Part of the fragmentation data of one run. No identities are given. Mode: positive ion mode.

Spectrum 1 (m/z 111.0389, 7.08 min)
m/z: 87.0041 88.0019 92.9481 97.0322 98.0158 99.0139 100.0312 102.0338
Abund: 919 757 797 703 852 824 608 1000

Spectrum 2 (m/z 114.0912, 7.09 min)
m/z: 83.0368 114.0913
Abund: 234 1000

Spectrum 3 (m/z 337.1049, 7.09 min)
m/z: 107.0685 168.0433 176.8038 193.1164 257.0446 261.0376 268.1679 278.9056 326.0753 333.8935
Abund: 855 1000 566 790 671 539 723 895 592 592

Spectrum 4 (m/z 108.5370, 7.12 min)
m/z: 87.0044 88.9537 98.0099 103.8755
Abund: 759 540 736 1000

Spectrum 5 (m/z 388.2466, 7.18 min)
m/z: 149.0266 176.1119 177.1132 261.1082 263.9168 276.1204 327.9481 355.1522 361.0736 388.2442
Abund: 169 194 266 219 143 181 173 219 207 1000

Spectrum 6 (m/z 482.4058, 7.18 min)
m/z: 82.9444 133.0840 163.1146 199.0287 276.9832 284.1758 310.3068 435.3341 439.8128 465.3761
Abund: 783 957 710 768 667 1000 696 841 739 638

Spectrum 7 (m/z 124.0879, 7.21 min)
m/z: 90.5261 91.0243 100.5313 124.0858
Abund: 411 128 567 1000

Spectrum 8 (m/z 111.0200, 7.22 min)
m/z: 79.0161 88.0242 96.0107 97.0252 99.0138
Abund: 1000 713 795 524 574

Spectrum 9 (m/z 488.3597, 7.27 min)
m/z: 147.0046 204.1771 216.9274 233.9725 235.9624 340.1229 393.0170 417.2303 486.1039 488.3597
Abund: 227 265 231 239 218 218 248 227 363 1000

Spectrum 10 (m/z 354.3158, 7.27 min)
m/z: 95.0877 115.1068 168.0347 213.0838 217.0340 275.8694 313.2975 315.2923 331.3047 354.3185
Abund: 366 301 497 366 353 320 307 418 333 1000

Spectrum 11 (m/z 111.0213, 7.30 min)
m/z: 79.0143 87.0088 88.0242 97.0263 99.0122 101.9475 109.0357
Abund: 844 753 844 1000 792 831 753

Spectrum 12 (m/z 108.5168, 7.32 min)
m/z: 96.0087 97.5145 98.0157 98.5137 98.6011 100.3380
Abund: 329 201 315 1000 168 289

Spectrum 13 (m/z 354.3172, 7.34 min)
m/z: 90.9749 97.0459 111.1131 117.0774 131.0925 163.1120 303.3043 330.9284 331.3033 354.3220
Abund: 959 648 676 662 1000 743 635 689 635 865

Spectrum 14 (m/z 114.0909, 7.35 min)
m/z: 80.7591 96.9832 114.0906
Abund: 213 391 1000

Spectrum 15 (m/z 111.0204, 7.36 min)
m/z: 87.0014 88.0222 96.0108 97.0244 99.0102 103.0686 107.0254 108.0251 109.0188 109.1106
Abund: 458 542 517 483 592 367 617 450 1000 250

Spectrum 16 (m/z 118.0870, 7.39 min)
m/z: 107.5215 118.0860
Abund: 224 1000

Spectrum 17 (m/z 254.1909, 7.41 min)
m/z: 107.9672 139.1112 161.0998 197.1177 198.1013 212.1458 218.0426 237.2191 239.1274 254.1919
Abund: 464 408 400 392 496 512 488 472 496 1000

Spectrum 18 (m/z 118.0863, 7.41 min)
m/z: 109.4762 118.0871
Abund: 267 1000

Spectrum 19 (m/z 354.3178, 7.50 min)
m/z: 97.1027 125.1315 135.1237 269.7784 305.1490 330.8887 331.2932 349.2724 350.3097 354.3224
Abund: 525 446 425 388 446 489 647 403 388 1000

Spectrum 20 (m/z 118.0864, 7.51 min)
m/z: 118.0344 118.0863 118.1079
Abund: 247 1000 247

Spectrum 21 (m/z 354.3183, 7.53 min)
m/z: 116.0815 129.0783 158.9648 167.1072 188.1211 210.9014 289.2654 313.2892 331.3034 354.3166
Abund: 467 460 365 474 343 423 401 474 1000 394

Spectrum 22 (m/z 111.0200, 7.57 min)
m/z: 87.0034 91.0243 97.0127 99.0123 100.0137 105.0112
Abund: 821 893 1000 798 786 655

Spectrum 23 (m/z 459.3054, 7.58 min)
m/z: 106.9513 266.8380 332.1630 350.8868 351.1960 388.8703 416.7717 457.3223 457.3507 459.3072
Abund: 207 212 178 250 269 173 183 226 899 1000

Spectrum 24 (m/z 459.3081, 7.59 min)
m/z: 217.9224 247.9253 252.9462 270.2521 341.3046 369.9174 388.1179 457.3074 457.3452 459.3086
Abund: 251 251 261 286 271 271 246 379 621 1000

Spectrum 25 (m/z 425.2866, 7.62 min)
m/z: 82.9480 173.1564 176.0301 191.1103 293.8615 305.0587 374.8968 409.2810 423.2616 425.2875
Abund: 150 114 111 141 143 102 125 120 116 1000

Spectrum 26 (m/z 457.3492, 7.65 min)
m/z: 164.1496 175.1529 320.8800 321.9385 358.1481 403.0312 440.8640 443.1752 455.1786 457.3538
Abund: 154 154 186 131 105 242 180 180 147 1000

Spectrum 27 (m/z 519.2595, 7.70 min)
m/z: 251.1378 284.9907 338.1021 477.3094 481.2002 498.2735 499.0015 503.2381 517.3748 519.2647
Abund: 198 223 272 238 233 327 277 614 257 1000

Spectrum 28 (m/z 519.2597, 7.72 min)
m/z: 214.9917 223.0110 252.0490 307.1072 344.8098 475.2963 493.3246 498.9792 503.2246 519.2592
Abund: 237 218 171 187 187 163 272 230 179 1000

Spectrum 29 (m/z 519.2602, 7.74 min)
m/z: 216.9198 236.9070 321.1472 338.1168 420.2447 438.8669 515.3601 517.3412 517.3833 519.2621
Abund: 500 435 481 639 426 546 417 629 472 1000

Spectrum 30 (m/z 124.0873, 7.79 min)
m/z: 123.0940 124.0880
Abund: 227 1000

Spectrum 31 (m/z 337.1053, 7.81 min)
m/z: 127.8661 195.0078 277.2944 278.1524 335.0460 337.1061
Abund: 45 462 295 477 212 1000

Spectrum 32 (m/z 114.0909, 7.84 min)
m/z: 76.6015 114.0925
Abund: 180 1000

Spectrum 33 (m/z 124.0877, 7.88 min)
m/z: 124.0331 124.0877
Abund: 179 1000

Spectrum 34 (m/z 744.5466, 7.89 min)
m/z: 160.0997 184.2124 201.0389 279.0482 301.2098 359.2248 448.6955 696.9681 716.9583 744.5505
Abund: 864 520 408 544 552 576 416 464 480 1000

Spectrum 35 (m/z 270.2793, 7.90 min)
m/z: 219.8044 270.2777
Abund: 151 1000

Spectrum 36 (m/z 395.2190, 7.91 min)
m/z: 116.9821 132.9463 156.9857 158.0211 187.0808 209.0799 331.1973 367.1953 372.2015 390.2068
Abund: 782 549 617 586 542 542 571 790 1000 504

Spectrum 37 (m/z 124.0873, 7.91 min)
m/z: 124.0862
Abund: 1000

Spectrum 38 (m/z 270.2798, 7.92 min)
m/z: 91.8741 127.1096 133.9730 135.0013 150.0671 167.1612 200.8812 228.0175 252.8735 270.2779
Abund: 213 161 158 161 217 134 120 41 117 1000

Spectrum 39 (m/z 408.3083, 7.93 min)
m/z: 80.9469 81.0184 113.9601 156.9510 162.0222 168.0439 194.1177 250.1742 269.0018 283.2667
Abund: 417 519 398 528 639 537 389 1000 370 435

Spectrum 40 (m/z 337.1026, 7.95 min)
m/z: 97.9962 135.1169 151.1089 163.0360 184.8986 205.9907 240.2110 318.1725 335.2608 337.1066
Abund: 296 491 444 509 361 296 472 407 361 1000

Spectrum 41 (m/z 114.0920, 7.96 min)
m/z: 114.0904
Abund: 1000

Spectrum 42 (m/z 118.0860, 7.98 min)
m/z: 85.7432 103.7661 104.4517 118.0858
Abund: 323 291 342 1000

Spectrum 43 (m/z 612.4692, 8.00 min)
m/z: 187.0701 195.1300 242.8463 252.8767 257.1688 286.2843 406.8477 413.2726 519.8967 612.4677
Abund: 364 461 378 371 420 497 406 434 378 1000

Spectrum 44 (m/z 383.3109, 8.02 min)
m/z: 163.1222 249.0816 267.1205 272.8892 318.8889 338.3434 339.3387 340.8125 381.3340 383.3131
Abund: 208 250 263 263 203 199 195 225 208 1000

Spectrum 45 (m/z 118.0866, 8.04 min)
m/z: 116.9707 117.0967 118.0874 118.1554
Abund: 168 186 1000 168

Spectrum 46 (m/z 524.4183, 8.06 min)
m/z: 89.0611 133.0895 135.0058 258.9507 285.2760 286.8361 311.1718 487.3159 505.8681 524.4134
Abund: 244 332 220 236 208 220 240 240 252 1000

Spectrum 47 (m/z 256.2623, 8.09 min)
m/z: 77.0039 103.0766 115.9808 140.0225 233.8935 251.9133 256.2603
Abund: 429 403 242 450 228 456 1000

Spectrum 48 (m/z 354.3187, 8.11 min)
m/z: 77.0039 79.0196 95.0199 107.0521 127.0962 216.9228 309.1907 331.3029 332.3089 354.3202
Abund: 397 496 418 369 383 461 383 1000 369 837

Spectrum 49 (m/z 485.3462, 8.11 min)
m/z: 216.9199 257.0190 258.8260 272.9911 348.8194 410.7989 416.7919 482.4046 483.7810 485.3464
Abund: 73 228 109 109 165 149 116 165 99 1000

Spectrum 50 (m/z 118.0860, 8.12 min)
m/z: 118.0858 118.3046
Abund: 1000 30

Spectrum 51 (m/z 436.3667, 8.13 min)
m/z: 128.9473 158.9698 177.1079 177.1344 178.1279 184.8877 320.8516 418.7626 419.3445 436.3625
Abund: 436 491 609 636 573 491 473 436 1000 700

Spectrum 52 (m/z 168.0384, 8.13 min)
m/z: 99.1171 148.9635 151.9506 166.0117 168.0394
Abund: 483 551 415 51 1000

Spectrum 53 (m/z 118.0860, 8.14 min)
m/z: 102.0579 118.0851
Abund: 373 1000

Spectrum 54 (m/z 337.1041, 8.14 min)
m/z: 109.9990 136.0728 175.2240 184.8904 218.0368 233.1159 296.3272 314.8548 337.1083
Abund: 416 296 152 456 416 472 368 392 1000

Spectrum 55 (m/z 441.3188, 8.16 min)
m/z: 125.0292 158.9622 181.9153 184.8929 203.0536 272.0884 346.7948 352.8143 401.3525 441.3179
Abund: 209 186 245 194 202 182 206 257 190 1000

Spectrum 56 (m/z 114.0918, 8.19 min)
m/z: 102.5082 107.5957 114.0928
Abund: 600 350 1000

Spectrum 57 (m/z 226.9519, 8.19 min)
m/z: 83.0856 90.9752 143.9618 158.9622 161.9689 169.0917 188.9398 201.0051 209.1122
Abund: 290 1000 238 280 218 363 223 254 290

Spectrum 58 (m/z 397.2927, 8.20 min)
m/z: 87.9477 115.9637 132.9922 145.0395 316.1612 341.0032 354.8187 381.3679 387.2643 397.2903
Abund: 209 151 194 145 139 130 119 130 142 1000

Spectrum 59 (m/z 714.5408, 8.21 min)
m/z: 205.1041 211.2421 249.1349 324.9344 337.1048 343.3162 384.7685 533.1705 566.6477 714.5325
Abund: 377 237 265 237 253 313 209 273 221 1000

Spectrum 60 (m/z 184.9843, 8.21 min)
m/z: 114.9554 116.9699 126.9675 139.9942 143.9602 144.9605 153.9617 179.9793 181.9824 184.9849
Abund: 232 514 315 321 271 133 260 1000 243 238

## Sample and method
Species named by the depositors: Homo sapiens
MS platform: maXis
Preparation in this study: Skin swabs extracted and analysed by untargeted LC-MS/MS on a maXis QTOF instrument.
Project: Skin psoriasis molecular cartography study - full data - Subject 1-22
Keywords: Skin, Psoriasis
